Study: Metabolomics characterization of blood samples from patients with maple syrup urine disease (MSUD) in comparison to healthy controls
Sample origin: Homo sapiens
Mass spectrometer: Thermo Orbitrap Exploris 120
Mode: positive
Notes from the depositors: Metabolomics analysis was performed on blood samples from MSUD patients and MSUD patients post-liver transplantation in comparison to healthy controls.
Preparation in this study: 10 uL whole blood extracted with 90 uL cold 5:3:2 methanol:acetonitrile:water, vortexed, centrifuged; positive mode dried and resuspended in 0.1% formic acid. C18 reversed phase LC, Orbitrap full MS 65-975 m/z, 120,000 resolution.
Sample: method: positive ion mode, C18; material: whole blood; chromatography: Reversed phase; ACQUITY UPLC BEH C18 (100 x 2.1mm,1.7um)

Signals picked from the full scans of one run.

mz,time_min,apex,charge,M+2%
178.0084,0.46,3.2e6,-,-
303.9662,0.46,2.6e6,-,-
281.9844,0.46,2.5e6,-,-
266.0103,0.46,2.3e6,-,-
193.9823,0.46,2.3e6,-,-
319.9401,0.46,1.6e6,-,-
359.9274,0.46,1.5e6,-,-
222.9878,0.46,1.4e6,-,-
276.0003,0.46,1.1e6,-,-
274.8385,0.46,1.1e6,-,-
209.9561,0.46,1.1e6,-,-
296.9827,0.46,1.0e6,-,-
173.0146,0.46,9.7e5,-,-
290.8125,0.46,9.6e5,-,-
162.9556,0.46,8.9e5,-,-
185.0321,0.47,1.3e7,-,-
243.1829,0.47,1.1e7,-,-
171.0164,0.47,1.0e7,-,-
169.0582,0.47,9.8e6,1,-
326.0133,0.47,9.0e6,-,-
110.0714,0.47,8.0e6,1,-
203.0523,0.47,7.0e6,-,-
363.9691,0.47,5.2e6,-,-
367.1385,0.47,4.4e6,-,-
164.0292,0.47,3.7e6,-,-
180.0031,0.47,3.5e6,-,-
245.1800,0.47,3.1e6,-,-
128.0318,0.47,2.1e6,-,-
304.0315,0.47,2.1e6,-,-
379.9429,0.47,2.0e6,-,-
238.0446,0.47,2.0e6,-,-
389.1201,0.47,1.9e6,-,-
357.9610,0.47,1.8e6,-,-
354.0237,0.47,1.7e6,-,-
338.0497,0.47,1.6e6,-,-
176.8939,0.47,1.4e6,-,-
195.9770,0.47,1.3e6,-,-
158.0213,0.47,1.3e6,-,-
421.9275,0.47,1.2e6,-,-
313.9406,0.47,1.1e6,-,-
